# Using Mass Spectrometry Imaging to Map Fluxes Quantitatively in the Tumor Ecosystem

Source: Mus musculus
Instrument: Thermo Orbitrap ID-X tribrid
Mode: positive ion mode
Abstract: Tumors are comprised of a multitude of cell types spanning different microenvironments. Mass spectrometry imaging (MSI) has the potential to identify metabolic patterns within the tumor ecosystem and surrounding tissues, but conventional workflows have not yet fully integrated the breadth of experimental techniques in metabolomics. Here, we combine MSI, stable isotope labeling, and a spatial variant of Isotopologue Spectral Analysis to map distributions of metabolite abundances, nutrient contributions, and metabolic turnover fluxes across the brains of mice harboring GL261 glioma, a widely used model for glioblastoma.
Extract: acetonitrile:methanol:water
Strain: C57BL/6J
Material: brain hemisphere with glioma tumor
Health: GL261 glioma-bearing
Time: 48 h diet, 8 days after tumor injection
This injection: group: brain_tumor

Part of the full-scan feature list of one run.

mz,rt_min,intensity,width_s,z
142.938,8.07,3.5e3,10,-
105.070,8.07,3.2e3,35,-
171.096,8.07,2.9e3,18,-
187.000,8.10,2.0e4,8,-
305.091,8.10,9.3e3,8,-
123.100,8.10,9.0e3,21,-
621.068,8.10,7.5e3,8,-
347.058,8.10,5.6e3,10,-
363.151,8.10,5.5e3,8,-
621.695,8.10,3.7e3,25,-
82.048,8.10,3.5e3,16,-
154.086,8.10,3.4e3,21,-
137.060,8.10,3.2e3,18,-
105.074,8.10,2.5e3,16,-
115.050,8.10,2.3e3,14,-
84.044,8.13,2.9e4,12,-
404.026,8.13,2.9e4,10,-
350.156,8.13,2.1e4,8,-
93.045,8.13,2.1e4,25,-
287.087,8.13,2.0e4,8,-
349.062,8.13,2.0e4,10,-
538.168,8.13,1.9e4,8,-
208.982,8.13,1.8e4,12,-
198.953,8.13,1.8e4,27,-
289.053,8.13,1.7e4,10,-
230.964,8.13,1.6e4,10,-
190.107,8.13,1.5e4,25,-
408.161,8.13,1.4e4,8,-
145.134,8.13,1.2e4,12,-
102.055,8.13,1.2e4,12,-
264.977,8.13,1.1e4,8,-
269.077,8.13,1.1e4,8,-
158.045,8.13,9.3e3,8,-
241.082,8.13,9.2e3,10,-
286.959,8.13,9.1e3,8,-
140.995,8.13,7.8e3,8,-
115.087,8.13,7.1e3,16,-
426.007,8.13,6.8e3,8,-
275.037,8.13,6.5e3,14,-
123.080,8.13,5.8e3,91,-
106.052,8.13,5.6e3,23,-
539.122,8.13,5.2e3,12,-
88.039,8.13,5.0e3,18,-
118.086,8.13,4.8e3,47,-
103.956,8.13,4.5e3,100,-
126.066,8.13,4.4e3,74,-
269.107,8.13,3.1e3,14,-
146.081,8.13,3.0e3,45,-
319.064,8.16,5.3e4,8,-
635.141,8.16,2.3e4,8,-
669.079,8.16,1.8e4,10,-
87.044,8.16,1.4e4,14,-
590.090,8.16,1.3e4,8,-
259.092,8.16,1.2e4,8,-
86.060,8.16,9.8e3,10,-
131.118,8.16,9.5e3,19,-
377.069,8.16,9.2e3,10,-
279.071,8.16,7.2e3,12,-
132.102,8.16,7.0e3,12,-
103.075,8.16,6.9e3,16,-
671.075,8.16,6.8e3,10,-
100.076,8.16,6.6e3,15,-
279.686,8.16,6.1e3,12,-
113.107,8.16,4.8e3,12,-
139.050,8.16,4.4e3,123,-
112.087,8.16,2.6e3,18,-
307.083,8.20,2.3e4,10,2
709.792,8.20,1.3e4,25,-
444.032,8.20,1.1e4,10,-
710.365,8.20,9.4e3,29,-
354.908,8.20,7.0e3,8,-
284.053,8.20,5.3e3,12,-
128.082,8.20,3.6e3,15,-
220.935,8.23,2.3e4,8,-
276.930,8.23,1.7e4,10,-
258.920,8.23,1.1e4,14,-
134.045,8.23,7.1e3,10,-
89.115,8.23,6.8e3,27,-
438.855,8.23,6.7e3,6,-
362.964,8.23,6.5e3,10,-
494.851,8.23,4.4e3,23,-
709.647,8.23,4.1e3,25,-
133.063,8.23,3.2e3,19,-
249.072,8.26,1.3e4,10,-
245.077,8.26,1.2e4,8,-
252.144,8.26,2.0e3,12,-
158.958,8.29,2.4e4,8,-
176.966,8.29,2.0e4,10,-
114.091,8.29,9.8e3,12,-
104.107,8.29,6.2e3,14,-
528.884,8.29,3.2e3,12,-
704.863,8.33,5.1e4,41,-
257.978,8.33,2.7e4,46,-
121.966,8.33,1.8e4,54,-
239.967,8.33,1.5e4,46,-
275.988,8.33,1.2e4,45,-
355.019,8.33,9.8e3,10,-
199.987,8.33,7.7e3,8,-
392.915,8.33,7.5e3,25,-
103.131,8.33,7.3e3,12,-
529.903,8.33,6.4e3,23,-
106.053,8.33,5.6e3,21,-
139.018,8.33,4.8e3,47,-
88.233,8.33,3.6e3,41,-
112.076,8.33,3.3e3,17,-
123.040,8.33,3.3e3,31,-
394.883,8.33,3.2e3,43,-
203.183,8.33,2.4e3,23,-
354.939,8.36,2.0e4,44,-
158.154,8.36,1.2e4,17,-
98.983,8.36,1.0e4,13,-
299.004,8.36,6.9e3,46,-
530.904,8.36,6.1e3,50,-
141.051,8.36,3.5e3,56,-
536.885,8.36,3.4e3,13,-
114.055,8.36,2.8e3,31,-
592.824,8.36,2.3e3,17,-
236.950,8.36,2.0e3,10,-
726.845,8.39,1.8e4,165,-
566.846,8.39,4.8e3,19,-
171.149,8.39,4.5e3,93,-
572.816,8.39,3.3e3,21,-
257.973,8.39,3.1e3,10,-
116.037,8.39,2.8e3,54,-
214.144,8.39,2.1e3,15,-
374.905,8.42,1.2e4,48,-
132.102,8.42,5.8e3,15,-
273.917,8.42,5.5e3,19,-
259.975,8.42,4.6e3,23,-
317.015,8.42,3.6e3,43,-
90.091,8.45,1.4e4,46,-
83.060,8.45,1.1e4,17,-
255.945,8.45,8.4e3,175,-
352.922,8.45,7.9e3,21,-
103.075,8.45,6.5e3,21,-
92.032,8.45,4.0e3,37,-
259.966,8.45,3.6e3,52,-
134.012,8.45,3.4e3,17,-
97.076,8.45,3.3e3,33,-
100.024,8.45,2.1e3,23,-
147.984,8.45,2.0e3,19,-
728.809,8.49,2.7e4,62,-
353.939,8.49,1.9e4,50,-
880.827,8.49,1.4e4,31,-
123.964,8.49,6.2e3,17,-
152.071,8.49,5.1e3,17,-
86.096,8.49,4.7e3,21,-
151.061,8.49,4.4e3,100,-
258.978,8.49,3.3e3,35,-
572.850,8.49,2.5e3,17,-
239.149,8.49,2.4e3,14,-
338.341,8.49,2.3e3,25,-
93.034,8.49,2.2e3,19,-
180.102,8.49,1.9e3,15,-
619.996,8.52,2.7e4,10,-
550.868,8.52,1.1e4,45,-
116.143,8.52,1.0e4,29,-
795.959,8.52,7.6e3,12,-
115.087,8.52,6.6e3,25,-
170.092,8.52,6.4e3,15,-
86.060,8.52,5.1e3,13,-
111.055,8.52,4.7e3,21,-
138.066,8.52,3.2e3,31,-
464.883,8.52,3.0e3,23,-
660.939,8.52,2.8e3,8,-
232.928,8.52,2.2e3,19,-
96.081,8.52,2.2e3,33,-
102.127,8.55,2.1e4,15,-
484.976,8.55,1.3e4,12,-
215.016,8.55,1.1e4,10,-
121.086,8.55,9.6e3,25,-
123.100,8.55,6.3e3,21,-
199.987,8.55,5.7e3,15,-
170.118,8.55,4.4e3,64,-
154.123,8.55,4.2e3,106,-
100.112,8.55,4.0e3,17,-
164.067,8.55,3.5e3,44,-
405.846,8.55,3.2e3,44,-
173.081,8.55,2.8e3,42,-
596.851,8.55,2.2e3,16,-
277.986,8.55,2.1e3,17,-
79.041,8.58,2.4e4,21,-
606.085,8.58,1.4e4,12,-
114.091,8.58,1.0e4,14,-
131.118,8.58,7.1e3,29,-
210.061,8.58,3.0e3,19,-
198.149,8.58,2.9e3,23,-
641.977,8.58,2.7e3,8,-
158.154,8.61,1.1e4,8,-
93.045,8.61,9.0e3,17,-
112.050,8.61,8.6e3,15,-
250.038,8.61,5.4e3,21,-
217.998,8.61,4.3e3,41,-
127.087,8.61,3.5e3,29,-
110.060,8.61,3.3e3,29,-
108.068,8.61,3.1e3,35,-
365.207,8.61,2.7e3,64,-
80.024,8.61,2.7e3,31,-
128.082,8.61,2.6e3,29,-
107.070,8.61,1.9e3,17,-
